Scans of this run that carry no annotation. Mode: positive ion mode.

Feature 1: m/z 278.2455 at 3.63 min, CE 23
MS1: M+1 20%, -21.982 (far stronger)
> 40 %	89.8757 / 105.0534 / 199.8203 / 278.2439

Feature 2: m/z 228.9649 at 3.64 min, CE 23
> 40 %	60.9131 / 129.9630 / 149.9243 / 228.9644

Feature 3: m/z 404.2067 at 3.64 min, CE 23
> 40 %	86.0917 / 153.0185 / 198.0159 / 202.0894 / 228.9698 / 303.0514 / 369.2444

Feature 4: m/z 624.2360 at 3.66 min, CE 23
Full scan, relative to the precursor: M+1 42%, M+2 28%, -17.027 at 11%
> 40 %	203.0855
10–40 %	110.1157 / 228.9658 / 242.2854 / 277.0059 / 295.0588

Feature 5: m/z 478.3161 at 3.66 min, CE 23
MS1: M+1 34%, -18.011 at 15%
> 40 %	51.0543 / 85.0301 / 100.8837 / 107.1291 / 131.0629 / 167.9889 / 247.8993 / 451.5040 / 467.8044

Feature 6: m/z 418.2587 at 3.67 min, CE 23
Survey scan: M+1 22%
> 40 %	54.9418 / 76.9173 / 91.9789 / 97.1018 / 121.8726 / 170.7944 / 189.1067 / 228.9614 / 231.2516 / 333.1758 / 372.1858

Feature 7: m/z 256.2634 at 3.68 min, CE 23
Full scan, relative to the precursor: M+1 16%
> 40 %	256.2632

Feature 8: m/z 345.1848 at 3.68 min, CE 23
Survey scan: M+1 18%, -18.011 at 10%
> 40 %	51.9815 / 56.0226 / 228.9678 / 279.2037 / 312.2024

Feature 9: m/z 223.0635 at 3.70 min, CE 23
> 40 %	223.0636
10–40 %	94.8961 / 136.8318 / 190.8455
≤ 10 %	136.9799 / 219.2487

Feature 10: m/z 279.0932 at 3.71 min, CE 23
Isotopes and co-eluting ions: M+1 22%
> 40 %	279.0931
≤ 10 %	50.0096 / 141.0271 / 232.1273

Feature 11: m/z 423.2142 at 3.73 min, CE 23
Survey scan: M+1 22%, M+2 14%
> 40 %	423.2140
≤ 10 %	190.8407 / 198.8103 / 202.0893 / 304.3483 / 306.8862

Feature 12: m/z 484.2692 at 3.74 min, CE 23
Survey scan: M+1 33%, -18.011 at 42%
> 40 %	484.2752
10–40 %	65.9260 / 112.8671 / 228.9642 / 242.0551 / 320.1081 / 325.8617 / 331.8476 / 361.3988 / 395.1114 / 396.2415 / 445.9199

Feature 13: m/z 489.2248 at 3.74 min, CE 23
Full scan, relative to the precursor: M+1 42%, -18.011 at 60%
> 40 %	489.2252
≤ 10 %	91.9055 / 198.0548 / 203.9464 / 249.9786 / 315.0219 / 382.3688 / 468.4351

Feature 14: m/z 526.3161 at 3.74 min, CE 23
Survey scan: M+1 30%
> 40 %	56.9274 / 197.9197 / 228.9653 / 252.7825 / 423.8659

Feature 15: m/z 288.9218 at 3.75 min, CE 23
> 40 %	148.8661 / 169.8641 / 172.9005 / 202.0894 / 220.9345 / 256.2641

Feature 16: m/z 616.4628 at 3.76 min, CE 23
> 40 %	285.0198 / 288.1550 / 367.7665 / 369.3645

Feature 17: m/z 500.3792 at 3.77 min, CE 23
> 40 %	76.9542 / 103.0684 / 138.0927 / 147.8595 / 181.0147 / 228.9702 / 359.2594 / 395.8186

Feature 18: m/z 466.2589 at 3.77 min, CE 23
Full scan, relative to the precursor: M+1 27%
> 40 %	196.8080 / 202.0894 / 223.2294 / 243.7381 / 431.7472 / 434.4894 / 448.3387

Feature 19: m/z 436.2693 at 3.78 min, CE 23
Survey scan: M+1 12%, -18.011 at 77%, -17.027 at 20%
> 40 %	50.5274 / 56.6276 / 59.2382 / 67.6012 / 71.6337 / 228.9698 / 238.5593 / 252.9040 / 367.5890 / 412.5325

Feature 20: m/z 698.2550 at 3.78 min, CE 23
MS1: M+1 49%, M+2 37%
> 40 %	82.9449 / 88.1080 / 120.8352 / 202.0895 / 221.0849 / 228.9637 / 239.0952 / 249.2335 / 295.1029 / 299.2943 / 383.9708 / 516.7566

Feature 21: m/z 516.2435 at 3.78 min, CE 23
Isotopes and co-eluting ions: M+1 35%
> 40 %	516.2430
≤ 10 %	79.8960 / 84.8684 / 109.8975 / 196.1923 / 308.1387 / 350.8542 / 351.8252 / 373.2986

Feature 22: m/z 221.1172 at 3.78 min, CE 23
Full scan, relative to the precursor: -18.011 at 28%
> 40 %	221.1172
10–40 %	90.9768
≤ 10 %	166.8546 / 202.0894

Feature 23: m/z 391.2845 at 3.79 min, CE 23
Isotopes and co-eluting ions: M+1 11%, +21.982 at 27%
> 40 %	56.9849 / 125.1025 / 152.1427 / 190.1743 / 212.8153 / 228.9656 / 324.7102

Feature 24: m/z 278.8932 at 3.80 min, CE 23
> 40 %	148.8142 / 228.9605 / 256.2739

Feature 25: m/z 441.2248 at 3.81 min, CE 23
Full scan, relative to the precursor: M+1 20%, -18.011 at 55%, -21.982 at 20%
> 40 %	441.2245
≤ 10 %	50.9996 / 117.8529 / 159.9595 / 202.0894 / 311.3725

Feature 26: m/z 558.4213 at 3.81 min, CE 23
> 40 %	59.0492 / 86.9846 / 90.9150 / 112.8940 / 183.1557 / 202.0894 / 341.2742 / 357.2231

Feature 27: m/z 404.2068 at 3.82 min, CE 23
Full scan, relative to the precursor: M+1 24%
> 40 %	68.0455 / 76.8818 / 137.9793 / 173.8732 / 189.1263 / 202.0894

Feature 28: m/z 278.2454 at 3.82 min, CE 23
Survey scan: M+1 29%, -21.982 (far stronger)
> 40 %	68.0806 / 84.9436 / 95.0169 / 102.9365 / 108.1390 / 180.1726 / 207.8805 / 278.2458

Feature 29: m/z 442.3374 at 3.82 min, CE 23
> 40 %	51.2359 / 55.2557 / 61.3980 / 64.6323 / 66.7644 / 70.9915 / 73.4775 / 98.3600 / 112.4174 / 141.5555 / 144.2071 / 158.6112 / 228.9654

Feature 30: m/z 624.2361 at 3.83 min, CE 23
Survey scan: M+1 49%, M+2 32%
> 40 %	114.8806 / 168.0436 / 214.8453 / 253.0166

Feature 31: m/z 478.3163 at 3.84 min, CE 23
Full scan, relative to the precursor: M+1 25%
> 40 %	115.8739 / 124.1195 / 153.9521 / 166.1020 / 177.8464 / 202.0894 / 205.9728 / 251.1835 / 268.9451 / 320.2631 / 375.0639 / 387.0928

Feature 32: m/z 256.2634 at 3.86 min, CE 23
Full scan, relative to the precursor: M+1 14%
> 40 %	256.2633
≤ 10 %	202.0775

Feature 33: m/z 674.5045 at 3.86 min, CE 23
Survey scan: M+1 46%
> 40 %	202.0777
10–40 %	112.9808 / 132.8373 / 209.8471 / 231.8595 / 447.1921 / 493.1806 / 538.2630 / 551.0732

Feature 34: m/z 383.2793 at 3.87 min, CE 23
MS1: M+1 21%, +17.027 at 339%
> 40 %	202.0776
10–40 %	50.0467 / 69.9129 / 77.0928 / 92.9845 / 145.8126 / 203.0823

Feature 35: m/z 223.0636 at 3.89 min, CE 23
> 40 %	223.0638
10–40 %	78.0745 / 149.8460
≤ 10 %	52.0528 / 64.9792

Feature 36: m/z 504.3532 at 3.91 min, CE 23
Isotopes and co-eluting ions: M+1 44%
> 40 %	90.8662 / 165.0364 / 299.0615 / 300.0622 / 313.9247 / 355.9342

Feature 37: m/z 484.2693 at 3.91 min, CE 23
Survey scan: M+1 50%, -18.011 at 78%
> 40 %	484.2745
10–40 %	95.8616 / 180.1286 / 228.9680

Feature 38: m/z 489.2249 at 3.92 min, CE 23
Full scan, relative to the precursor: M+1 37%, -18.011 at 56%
> 40 %	489.2247
≤ 10 %	67.9377 / 93.8840 / 105.9184 / 185.9579 / 200.0483 / 201.8120 / 228.9604 / 252.9373

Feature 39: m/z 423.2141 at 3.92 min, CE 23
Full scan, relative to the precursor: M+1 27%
> 40 %	423.2139
≤ 10 %	55.9316 / 97.8594 / 116.9299 / 185.9499 / 222.2300 / 390.0446

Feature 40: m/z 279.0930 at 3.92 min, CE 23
> 40 %	279.0931
≤ 10 %	80.9477

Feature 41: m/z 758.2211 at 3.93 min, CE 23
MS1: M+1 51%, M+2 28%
> 40 %	299.0617 / 429.0886 / 503.1071
10–40 %	80.9480 / 221.0851 / 239.0955 / 281.0512 / 355.0704 / 359.0276 / 415.0372
≤ 10 %	88.9781 / 113.9199 / 149.0449 / 167.0555 / 169.0292 / 182.9714 / 225.0428 / 228.9669 / 239.0815 / 325.9712 / 341.0183 / 385.3387 / 758.2203

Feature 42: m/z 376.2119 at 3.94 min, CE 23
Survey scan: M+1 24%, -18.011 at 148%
> 40 %	202.0894 / 228.9670
10–40 %	80.0077 / 206.0444 / 219.0439

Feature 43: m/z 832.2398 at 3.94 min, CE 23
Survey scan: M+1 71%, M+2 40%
> 40 %	355.0697
10–40 %	221.0854 / 228.9631 / 281.0528 / 299.0624 / 429.0911 / 503.1075
≤ 10 %	149.8973 / 171.2138 / 239.0953 / 344.8058 / 508.3581 / 520.2680 / 689.1774 / 718.0550 / 825.6328

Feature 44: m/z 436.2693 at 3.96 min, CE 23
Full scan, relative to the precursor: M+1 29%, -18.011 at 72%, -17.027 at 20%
> 40 %	51.0818 / 218.8093 / 228.9653 / 278.9020 / 326.7748 / 386.3357 / 397.4001

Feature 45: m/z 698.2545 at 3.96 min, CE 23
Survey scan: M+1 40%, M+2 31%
> 40 %	89.9206 / 111.9880 / 239.0957 / 256.0055 / 280.7467 / 295.1026

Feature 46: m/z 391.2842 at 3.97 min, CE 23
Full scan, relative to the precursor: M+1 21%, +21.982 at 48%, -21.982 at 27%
> 40 %	65.9702 / 88.9781 / 163.0797 / 166.0168 / 202.0894 / 255.1436 / 300.2779 / 349.1117

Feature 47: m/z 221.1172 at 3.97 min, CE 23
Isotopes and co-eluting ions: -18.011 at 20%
> 40 %	221.1173
10–40 %	90.9768
≤ 10 %	165.0544 / 211.8481

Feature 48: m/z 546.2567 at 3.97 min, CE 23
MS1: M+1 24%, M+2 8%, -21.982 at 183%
> 40 %	546.2563
≤ 10 %	59.8868 / 100.9890 / 108.9264 / 122.8450 / 150.1937 / 165.2124 / 167.9801 / 184.0734 / 185.9910 / 228.9689 / 284.2475 / 384.7238 / 485.2038

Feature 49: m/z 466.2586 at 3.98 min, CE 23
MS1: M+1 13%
> 40 %	110.9170 / 128.9337 / 187.9297 / 358.3293

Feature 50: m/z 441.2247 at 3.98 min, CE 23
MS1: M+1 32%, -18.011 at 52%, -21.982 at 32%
> 40 %	441.2242
≤ 10 %	61.9105 / 168.8945

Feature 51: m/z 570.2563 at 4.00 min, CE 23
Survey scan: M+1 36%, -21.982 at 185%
> 40 %	570.2562
10–40 %	184.0734
≤ 10 %	310.9282 / 371.2263 / 375.1214 / 388.1442 / 388.7071 / 460.3921 / 509.2039

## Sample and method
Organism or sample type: Homo sapiens
Instrument: Thermo Orbitrap Exploris 240
Time: 24 hours post infection
Material: cultured fibroblast cells
Treatment: HCMV infection (TB40/E-GFP)
Strain: HFF-hTERT fibroblasts
Run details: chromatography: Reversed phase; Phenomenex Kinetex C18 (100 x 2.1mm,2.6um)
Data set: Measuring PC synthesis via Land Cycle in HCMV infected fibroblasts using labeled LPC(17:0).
